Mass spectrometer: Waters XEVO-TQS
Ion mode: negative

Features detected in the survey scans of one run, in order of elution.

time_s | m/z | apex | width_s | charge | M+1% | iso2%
143 | 234.802 | 4.0e6 | 27 | - | - | -
143 | 232.689 | 3.8e6 | 14 | - | - | -
143 | 205.602 | 3.3e6 | 90 | - | - | -
143 | 159.814 | 2.5e6 | 47 | - | - | -
143 | 230.960 | 2.5e6 | 33 | - | - | -
143 | 231.024 | 2.5e6 | 18 | - | - | -
143 | 134.390 | 2.2e6 | 41 | - | - | -
143 | 237.107 | 1.4e6 | 16 | - | - | -
145 | 205.474 | 4.0e6 | 18 | - | - | -
145 | 135.031 | 3.9e6 | 33 | - | - | -
145 | 212.774 | 3.0e6 | 20 | - | - | -
145 | 234.482 | 3.0e6 | 43 | - | - | -
145 | 208.035 | 2.6e6 | 33 | - | - | -
145 | 293.073 | 2.3e6 | 18 | - | - | -
145 | 207.331 | 1.9e6 | 45 | - | - | -
145 | 155.203 | 1.9e6 | 20 | - | - | -
145 | 254.909 | 1.6e6 | 22 | - | - | -
145 | 124.079 | 1.5e6 | 14 | - | - | -
147 | 205.858 | 4.0e6 | 57 | - | - | -
147 | 134.774 | 3.4e6 | 45 | - | - | -
147 | 203.937 | 3.4e6 | 33 | - | - | -
147 | 132.597 | 3.2e6 | 57 | - | - | -
147 | 168.588 | 3.0e6 | 29 | - | - | -
147 | 234.290 | 2.9e6 | 53 | - | - | -
147 | 147.006 | 2.5e6 | 43 | - | - | -
147 | 169.356 | 2.3e6 | 33 | - | - | -
147 | 310.682 | 1.9e6 | 37 | - | - | -
149 | 234.994 | 3.7e6 | 43 | - | - | -
149 | 203.552 | 3.0e6 | 18 | - | - | -
149 | 159.942 | 2.7e6 | 12 | - | - | -
149 | 212.902 | 2.4e6 | 24 | - | - | -
149 | 283.276 | 2.3e6 | 51 | - | - | -
149 | 334.822 | 1.9e6 | 18 | - | - | -
149 | 206.306 | 1.7e6 | 29 | - | - | -
151 | 172.558 | 4.3e6 | 33 | - | - | -
151 | 206.178 | 3.7e6 | 37 | - | - | -
151 | 133.109 | 3.5e6 | 84 | - | - | -
151 | 233.073 | 3.3e6 | 94 | - | - | -
151 | 207.587 | 2.5e6 | 77 | - | - | -
151 | 313.499 | 2.1e6 | 80 | - | - | -
151 | 136.568 | 2.0e6 | 37 | - | - | -
151 | 136.696 | 1.9e6 | 10 | - | - | -
151 | 283.660 | 1.8e6 | 18 | - | - | -
151 | 236.083 | 1.5e6 | 20 | - | - | -
151 | 295.058 | 1.4e6 | 16 | - | - | -
153 | 206.242 | 2.6e6 | 77 | - | - | -
153 | 135.351 | 2.4e6 | 39 | - | - | -
153 | 160.070 | 2.4e6 | 20 | - | - | -
153 | 311.579 | 2.1e6 | 14 | - | - | -
153 | 313.564 | 2.1e6 | 14 | - | - | -
153 | 136.824 | 1.9e6 | 59 | - | - | -
153 | 208.099 | 1.9e6 | 33 | - | - | -
153 | 219.241 | 1.8e6 | 14 | - | - | -
153 | 314.588 | 1.6e6 | 14 | - | - | -
153 | 292.881 | 1.4e6 | 16 | - | - | -
153 | 236.531 | 1.4e6 | 39 | - | - | -
155 | 205.794 | 4.0e6 | 41 | - | - | -
155 | 203.616 | 3.3e6 | 35 | - | - | -
155 | 168.716 | 2.9e6 | 69 | - | - | -
155 | 203.488 | 2.7e6 | 67 | - | - | -
155 | 297.043 | 2.0e6 | 98 | - | - | -
155 | 97.182 | 2.0e6 | 29 | - | - | -
155 | 255.421 | 1.9e6 | 55 | - | - | -
155 | 297.299 | 1.8e6 | 29 | - | - | -
155 | 235.250 | 1.8e6 | 57 | - | - | -
155 | 137.144 | 1.0e6 | 16 | - | - | -
157 | 313.948 | 4.0e6 | 29 | - | - | -
157 | 155.075 | 2.7e6 | 39 | - | - | -
157 | 207.715 | 2.3e6 | 37 | - | - | -
157 | 134.518 | 2.0e6 | 141 | - | - | -
157 | 297.363 | 1.7e6 | 86 | - | - | -
157 | 334.950 | 1.6e6 | 18 | - | - | -
159 | 136.504 | 1.9e6 | 59 | - | - | -
159 | 212.582 | 1.4e6 | 31 | - | - | -
159 | 223.660 | 1.4e6 | 20 | - | - | -
159 | 173.455 | 1.4e6 | 16 | - | - | -
161 | 169.228 | 2.8e6 | 73 | - | - | -
161 | 146.686 | 2.7e6 | 75 | - | - | -
161 | 207.779 | 2.5e6 | 12 | - | - | -
161 | 296.851 | 2.1e6 | 16 | - | - | -
161 | 310.746 | 2.0e6 | 57 | - | - | -
161 | 207.907 | 1.6e6 | 16 | - | - | -
161 | 123.823 | 1.6e6 | 39 | - | - | -
163 | 134.454 | 3.0e6 | 45 | - | - | -
163 | 233.265 | 2.8e6 | 31 | - | - | -
163 | 154.819 | 2.5e6 | 47 | - | - | -
163 | 297.555 | 2.1e6 | 18 | - | - | -
163 | 296.979 | 2.1e6 | 86 | - | - | -
163 | 334.886 | 2.1e6 | 24 | - | - | -
163 | 325.730 | 1.2e6 | 10 | - | - | -
165 | 172.750 | 4.6e6 | 33 | - | - | -
165 | 160.006 | 2.8e6 | 24 | - | - | -
165 | 324.641 | 2.5e6 | 84 | - | - | -
165 | 154.947 | 2.2e6 | 53 | - | - | -
165 | 334.630 | 1.8e6 | 8 | - | - | -
165 | 294.738 | 1.8e6 | 18 | - | - | -
165 | 154.691 | 1.7e6 | 14 | - | - | -
165 | 133.173 | 1.6e6 | 12 | - | - | -
165 | 154.755 | 1.6e6 | 31 | - | - | -
165 | 255.357 | 1.4e6 | 20 | - | - | -
165 | 172.430 | 1.1e6 | 10 | - | - | -
167 | 325.473 | 3.4e6 | 29 | - | - | -
167 | 313.884 | 2.3e6 | 37 | - | - | -
167 | 154.627 | 2.0e6 | 67 | - | - | -
167 | 136.632 | 1.8e6 | 43 | - | - | -
167 | 154.563 | 1.7e6 | 20 | - | - | -
167 | 208.163 | 1.5e6 | 43 | - | - | -
169 | 223.852 | 2.2e6 | 14 | - | - | -
169 | 324.705 | 2.0e6 | 45 | - | - | -
169 | 219.369 | 1.9e6 | 22 | - | - | -
169 | 294.930 | 1.7e6 | 29 | - | - | -
169 | 136.696 | 1.5e6 | 8 | - | - | -
171 | 232.433 | 2.5e6 | 35 | - | - | -
171 | 313.820 | 2.3e6 | 75 | - | - | -
171 | 297.171 | 2.2e6 | 43 | - | - | -
171 | 123.887 | 1.6e6 | 16 | - | - | -
171 | 294.866 | 1.5e6 | 14 | - | - | -
171 | 338.984 | 1.4e6 | 20 | - | - | -
171 | 254.845 | 1.4e6 | 22 | - | - | -
171 | 235.699 | 1.1e6 | 24 | - | - | -
173 | 218.793 | 2.8e6 | 16 | - | - | -
173 | 297.235 | 2.2e6 | 22 | - | - | -
173 | 295.506 | 1.9e6 | 18 | - | - | -
173 | 313.371 | 1.7e6 | 16 | - | - | -
173 | 230.832 | 1.2e6 | 14 | - | - | -
175 | 146.750 | 2.8e6 | 14 | - | - | -
175 | 147.390 | 1.6e6 | 12 | - | - | -
175 | 294.546 | 1.1e6 | 20 | - | - | -
175 | 124.079 | 1.0e6 | 16 | - | - | -
177 | 203.745 | 2.8e6 | 18 | - | - | -
177 | 313.564 | 2.6e6 | 39 | - | - | -
177 | 219.113 | 2.4e6 | 86 | - | - | -
177 | 313.692 | 2.3e6 | 41 | - | - | -
177 | 283.148 | 2.1e6 | 145 | - | - | -
179 | 155.139 | 2.1e6 | 110 | - | - | -
179 | 212.838 | 1.5e6 | 12 | - | - | -
181 | 296.531 | 2.5e6 | 16 | - | - | -
181 | 218.921 | 2.3e6 | 57 | - | - | -
181 | 219.241 | 2.3e6 | 31 | - | - | -
181 | 236.467 | 1.8e6 | 20 | - | - | -
181 | 218.665 | 1.6e6 | 12 | - | - | -
181 | 314.268 | 1.5e6 | 27 | - | - | -
181 | 219.498 | 1.4e6 | 18 | - | - | -
184 | 147.134 | 2.2e6 | 41 | - | - | -
184 | 137.080 | 2.1e6 | 22 | - | - | -
184 | 203.424 | 1.9e6 | 22 | - | - | -
184 | 313.435 | 1.6e6 | 22 | - | - | -
184 | 233.201 | 1.6e6 | 12 | - | - | -
186 | 206.114 | 4.0e6 | 77 | - | - | -
186 | 218.985 | 2.7e6 | 80 | - | - | -
186 | 204.193 | 2.5e6 | 31 | - | - | -
186 | 136.696 | 1.7e6 | 20 | - | - | -
186 | 154.563 | 1.6e6 | 31 | - | - | -
186 | 132.469 | 1.6e6 | 31 | - | - | -
186 | 294.610 | 1.6e6 | 16 | - | - | -
186 | 294.802 | 1.5e6 | 37 | - | - | -
186 | 173.455 | 1.2e6 | 31 | - | - | -
188 | 283.404 | 2.5e6 | 61 | - | - | -
188 | 283.468 | 2.2e6 | 29 | - | - | -
188 | 219.305 | 2.2e6 | 49 | - | - | -
188 | 219.369 | 1.7e6 | 20 | - | - | -
188 | 97.118 | 1.7e6 | 12 | - | - | -
188 | 295.891 | 1.6e6 | 16 | - | - | -
188 | 255.101 | 1.6e6 | 16 | - | - | -
188 | 282.892 | 1.5e6 | 10 | - | - | -
190 | 194.907 | 1.9e6 | 29 | - | - | -
190 | 136.568 | 1.7e6 | 31 | - | - | -
192 | 155.011 | 2.5e6 | 124 | - | - | -
192 | 293.009 | 1.9e6 | 14 | - | - | -
192 | 207.267 | 1.7e6 | 16 | - | - | -
192 | 159.942 | 1.7e6 | 20 | - | - | -
192 | 297.555 | 1.7e6 | 18 | - | - | -
192 | 236.403 | 1.1e6 | 12 | - | - | -
194 | 310.682 | 1.5e6 | 22 | - | - | -
194 | 325.665 | 1.5e6 | 16 | - | - | -
194 | 206.306 | 1.4e6 | 16 | - | - | -
194 | 334.822 | 1.2e6 | 14 | - | - | -
194 | 207.907 | 9.3e5 | 16 | - | - | -
196 | 61.124 | 6.6e6 | 29 | - | - | -
196 | 212.646 | 1.7e6 | 12 | - | - | -
196 | 292.753 | 1.2e6 | 16 | - | - | -
198 | 61.188 | 6.2e6 | 22 | - | - | -
198 | 297.107 | 2.6e6 | 29 | - | - | -
198 | 311.515 | 2.2e6 | 18 | - | - | -
198 | 234.482 | 2.0e6 | 24 | - | - | -
198 | 313.756 | 1.9e6 | 51 | - | - | -
198 | 136.824 | 1.4e6 | 10 | - | - | -
200 | 94.876 | 8.5e6 | 10 | - | - | -
200 | 94.940 | 5.0e6 | 63 | - | - | -
200 | 325.025 | 3.6e6 | 14 | - | - | -
200 | 146.558 | 2.6e6 | 22 | - | - | -
200 | 297.491 | 2.3e6 | 49 | - | - | -
200 | 168.652 | 2.1e6 | 63 | - | - | -
200 | 283.532 | 2.0e6 | 55 | - | - | -
200 | 136.504 | 1.9e6 | 12 | - | - | -
200 | 339.112 | 1.8e6 | 18 | - | - | -
200 | 234.546 | 1.8e6 | 12 | - | - | -
200 | 305.239 | 1.6e6 | 12 | - | - | -
200 | 97.053 | 1.5e6 | 16 | - | - | -
200 | 236.531 | 1.3e6 | 12 | - | - | -
200 | 235.827 | 1.1e6 | 16 | - | - | -
202 | 283.596 | 2.0e6 | 49 | - | - | -
202 | 234.930 | 1.8e6 | 27 | - | - | -
202 | 236.851 | 1.8e6 | 22 | - | - | -
202 | 206.242 | 1.7e6 | 45 | - | - | -
202 | 293.137 | 1.6e6 | 12 | - | - | -
202 | 295.506 | 9.6e5 | 12 | - | - | -
204 | 134.454 | 2.4e6 | 35 | - | - | -
204 | 339.176 | 1.7e6 | 29 | - | - | -
204 | 314.012 | 1.7e6 | 24 | - | - | -
204 | 313.884 | 1.7e6 | 20 | - | - | -
204 | 168.524 | 1.7e6 | 37 | - | - | -
204 | 213.158 | 1.2e6 | 20 | - | - | -
204 | 105.827 | 1.2e6 | 14 | - | - | -
204 | 526.776 | 1.1e6 | 16 | - | - | -
206 | 310.938 | 3.4e6 | 24 | - | - | -
206 | 154.883 | 2.6e6 | 116 | - | - | -
206 | 133.045 | 2.0e6 | 20 | - | - | -
206 | 311.450 | 1.9e6 | 12 | - | - | -
208 | 147.198 | 2.8e6 | 71 | - | - | -
208 | 255.293 | 2.1e6 | 41 | - | - | -
208 | 255.165 | 1.9e6 | 108 | - | - | -
208 | 207.523 | 1.4e6 | 16 | - | - | -
210 | 313.628 | 2.7e6 | 90 | - | - | -
210 | 194.779 | 2.0e6 | 35 | - | - | -
210 | 292.945 | 1.9e6 | 63 | - | - | -
210 | 194.971 | 1.9e6 | 39 | - | - | -
212 | 134.646 | 3.1e6 | 16 | - | - | -
212 | 154.947 | 2.5e6 | 43 | - | - | -
212 | 324.705 | 2.4e6 | 12 | - | - | -
212 | 134.774 | 2.4e6 | 47 | - | - | -
212 | 154.691 | 1.9e6 | 51 | - | - | -
214 | 169.420 | 2.3e6 | 24 | - | - | -
214 | 282.956 | 2.3e6 | 84 | - | - | -
214 | 283.020 | 2.1e6 | 49 | - | - | -
214 | 169.356 | 2.0e6 | 16 | - | - | -
214 | 234.994 | 1.8e6 | 33 | - | - | -
214 | 96.989 | 1.5e6 | 16 | - | - | -
214 | 325.730 | 1.5e6 | 31 | - | - | -
214 | 293.329 | 1.4e6 | 18 | - | - | -
216 | 195.035 | 1.2e6 | 16 | - | - | -
218 | 169.228 | 2.9e6 | 39 | - | - | -
218 | 155.267 | 2.4e6 | 20 | - | - | -
220 | 233.201 | 1.7e6 | 45 | - | - | -
220 | 313.692 | 1.7e6 | 22 | - | - | -
222 | 311.386 | 2.7e6 | 41 | - | - | -
222 | 283.660 | 1.8e6 | 20 | - | - | -
222 | 205.474 | 1.6e6 | 22 | - | - | -
224 | 311.066 | 2.9e6 | 31 | - | - | -
224 | 132.981 | 2.2e6 | 27 | - | - | -
224 | 283.340 | 2.1e6 | 55 | - | - | -
224 | 235.122 | 1.9e6 | 24 | - | - | -
224 | 132.597 | 1.4e6 | 16 | - | - | -
224 | 123.951 | 1.3e6 | 29 | - | - | -
226 | 60.612 | 5.3e6 | 27 | - | - | -
226 | 324.769 | 3.7e6 | 14 | - | - | -
226 | 61.381 | 2.9e6 | 20 | - | - | -
226 | 339.240 | 1.9e6 | 16 | - | - | -
226 | 154.563 | 1.5e6 | 12 | - | - | -
226 | 136.952 | 1.3e6 | 27 | - | - | -
228 | 282.828 | 3.0e6 | 63 | - | - | -
228 | 233.329 | 2.5e6 | 29 | - | - | -
228 | 194.715 | 1.7e6 | 49 | - | - | -
228 | 219.049 | 1.7e6 | 24 | - | - | -
230 | 173.326 | 3.5e6 | 100 | - | - | -
230 | 94.428 | 2.6e6 | 77 | - | - | -
230 | 297.299 | 2.2e6 | 45 | - | - | -
230 | 204.129 | 2.0e6 | 27 | - | - | -
230 | 136.504 | 1.8e6 | 31 | - | - | -
230 | 234.866 | 1.8e6 | 16 | - | - | -
230 | 292.881 | 1.7e6 | 57 | - | - | -
230 | 133.173 | 1.3e6 | 14 | - | - | -
230 | 223.532 | 1.1e6 | 16 | - | - | -
232 | 218.793 | 2.4e6 | 59 | - | - | -
232 | 233.073 | 2.2e6 | 35 | - | - | -
232 | 173.519 | 1.6e6 | 16 | - | - | -
232 | 204.065 | 1.5e6 | 31 | - | - | -
232 | 155.203 | 1.5e6 | 18 | - | - | -
235 | 233.009 | 2.4e6 | 80 | - | - | -
235 | 123.823 | 2.0e6 | 22 | - | - | -
235 | 135.287 | 2.0e6 | 49 | - | - | -
235 | 168.588 | 1.8e6 | 29 | - | - | -
235 | 292.689 | 1.8e6 | 27 | - | - | -
237 | 207.779 | 2.5e6 | 33 | - | - | -
237 | 218.857 | 2.0e6 | 59 | - | - | -
237 | 234.802 | 1.9e6 | 27 | - | - | -
237 | 173.455 | 1.5e6 | 22 | - | - | -
237 | 60.356 | 1.3e6 | 16 | - | - | -
237 | 196.572 | 1.2e6 | 16 | - | - | -
237 | 311.515 | 1.2e6 | 24 | - | - | -
239 | 325.601 | 2.4e6 | 27 | - | - | -
239 | 194.907 | 2.2e6 | 20 | - | - | -
239 | 203.488 | 1.6e6 | 41 | - | - | -
239 | 97.053 | 1.2e6 | 16 | - | - | -
241 | 173.262 | 4.7e6 | 27 | - | - | -
241 | 218.729 | 2.9e6 | 29 | - | - | -
241 | 255.357 | 2.0e6 | 35 | - | - | -
241 | 314.396 | 1.7e6 | 35 | - | - | -
241 | 294.930 | 1.7e6 | 18 | - | - | -
241 | 254.973 | 1.7e6 | 18 | - | - | -
241 | 283.724 | 1.3e6 | 20 | - | - | -
243 | 95.388 | 3.0e6 | 29 | - | - | -
243 | 147.326 | 2.0e6 | 67 | - | - | -
243 | 313.499 | 2.0e6 | 18 | - | - | -
243 | 293.073 | 1.9e6 | 14 | - | - | -
243 | 314.332 | 1.4e6 | 10 | - | - | -
243 | 155.331 | 1.2e6 | 16 | - | - | -
245 | 172.622 | 4.3e6 | 133 | - | - | -
245 | 297.171 | 1.7e6 | 16 | - | - | -
245 | 335.142 | 1.7e6 | 22 | - | - | -
245 | 212.710 | 1.6e6 | 33 | - | - | -
247 | 324.705 | 2.8e6 | 61 | - | - | -
247 | 293.393 | 2.4e6 | 33 | - | - | -
247 | 313.564 | 2.2e6 | 33 | - | - | -
249 | 173.455 | 1.9e6 | 18 | - | - | -
249 | 334.822 | 1.5e6 | 18 | - | - | -
249 | 136.568 | 1.4e6 | 22 | - | - | -
251 | 95.068 | 5.1e6 | 29 | - | - | -
251 | 146.558 | 2.7e6 | 37 | - | - | -
251 | 314.140 | 2.4e6 | 49 | - | - | -
251 | 313.884 | 2.1e6 | 29 | - | - | -
251 | 296.915 | 2.0e6 | 45 | - | - | -
251 | 310.682 | 1.6e6 | 55 | - | - | -
251 | 134.710 | 1.4e6 | 14 | - | - | -
251 | 194.587 | 1.3e6 | 12 | - | - | -
253 | 293.009 | 2.4e6 | 20 | - | - | -
255 | 173.134 | 4.8e6 | 118 | - | - | -
255 | 173.006 | 4.7e6 | 88 | - | - | -
255 | 215.015 | 1.6e6 | 14 | - | - | -
255 | 134.454 | 1.3e6 | 18 | - | - | -
255 | 254.781 | 1.3e6 | 29 | - | - | -
257 | 313.820 | 2.6e6 | 41 | - | - | -
257 | 233.265 | 2.0e6 | 29 | - | - | -
257 | 313.756 | 2.0e6 | 47 | - | - | -
257 | 339.048 | 1.7e6 | 20 | - | - | -
257 | 137.080 | 1.3e6 | 18 | - | - | -
259 | 255.485 | 1.5e6 | 14 | - | - | -
261 | 195.035 | 1.4e6 | 45 | - | - | -
261 | 125.937 | 1.3e6 | 14 | - | - | -
263 | 283.404 | 2.2e6 | 59 | - | - | -
263 | 136.696 | 2.1e6 | 41 | - | - | -
263 | 137.016 | 2.1e6 | 27 | - | - | -
265 | 61.060 | 6.7e6 | 24 | - | - | -
265 | 154.883 | 2.2e6 | 29 | - | - | -
265 | 213.030 | 1.9e6 | 16 | - | - | -
265 | 207.651 | 1.6e6 | 22 | - | - | -
265 | 296.979 | 1.4e6 | 22 | - | - | -
267 | 282.892 | 2.1e6 | 45 | - | - | -
267 | 194.971 | 2.0e6 | 22 | - | - | -
267 | 155.267 | 1.8e6 | 37 | - | - | -
267 | 136.760 | 1.2e6 | 22 | - | - | -
267 | 296.659 | 1.1e6 | 20 | - | - | -
269 | 172.814 | 5.5e6 | 12 | - | - | -
269 | 173.391 | 2.4e6 | 65 | - | - | -
269 | 311.579 | 2.2e6 | 12 | - | - | -
269 | 254.909 | 2.1e6 | 37 | - | - | -
269 | 311.515 | 2.0e6 | 31 | - | - | -
269 | 194.843 | 1.5e6 | 22 | - | - | -
271 | 311.002 | 3.3e6 | 29 | - | - | -
271 | 207.971 | 1.9e6 | 20 | - | - | -
271 | 212.582 | 1.9e6 | 22 | - | - | -
273 | 172.686 | 4.6e6 | 165 | - | - | -
273 | 339.368 | 2.2e6 | 20 | - | - | -
273 | 255.293 | 2.2e6 | 65 | - | - | -
273 | 219.369 | 2.1e6 | 24 | - | - | -
273 | 339.240 | 1.5e6 | 18 | - | - | -
275 | 234.994 | 3.4e6 | 18 | - | - | -
275 | 311.643 | 1.4e6 | 16 | - | - | -
277 | 60.548 | 4.1e6 | 22 | - | - | -
277 | 325.537 | 2.8e6 | 16 | - | - | -
277 | 314.268 | 2.1e6 | 12 | - | - | -
277 | 297.043 | 2.0e6 | 20 | - | - | -
277 | 234.930 | 2.0e6 | 22 | - | - | -
277 | 235.186 | 1.4e6 | 24 | - | - | -
277 | 335.334 | 1.1e6 | 20 | - | - | -
279 | 218.985 | 1.9e6 | 24 | - | - | -
279 | 314.204 | 1.6e6 | 31 | - | - | -
279 | 296.531 | 1.5e6 | 22 | - | - | -
279 | 235.122 | 1.4e6 | 18 | - | - | -
279 | 312.795 | 1.2e6 | 29 | - | - | -
281 | 219.305 | 3.2e6 | 12 | - | - | -
281 | 232.433 | 3.0e6 | 18 | - | - | -
281 | 233.201 | 2.5e6 | 39 | - | - | -
281 | 233.137 | 2.1e6 | 20 | - | - | -
281 | 254.845 | 1.9e6 | 37 | - | - | -
281 | 234.418 | 1.6e6 | 22 | - | - | -
281 | 255.549 | 1.4e6 | 12 | - | - | -
281 | 339.304 | 1.4e6 | 18 | - | - | -
281 | 207.010 | 1.3e6 | 29 | - | - | -
283 | 310.746 | 3.7e6 | 41 | - | - | -
283 | 283.468 | 2.3e6 | 16 | - | - | -
285 | 94.492 | 3.7e6 | 33 | - | - | -
285 | 234.482 | 2.2e6 | 29 | - | - | -
285 | 294.674 | 2.0e6 | 20 | - | - | -
285 | 160.070 | 1.7e6 | 20 | - | - | -
285 | 214.695 | 1.6e6 | 27 | - | - | -
285 | 283.724 | 1.4e6 | 18 | - | - | -
288 | 94.684 | 7.4e6 | 8 | - | - | -
288 | 154.883 | 2.4e6 | 20 | - | - | -
288 | 207.779 | 2.2e6 | 35 | - | - | -
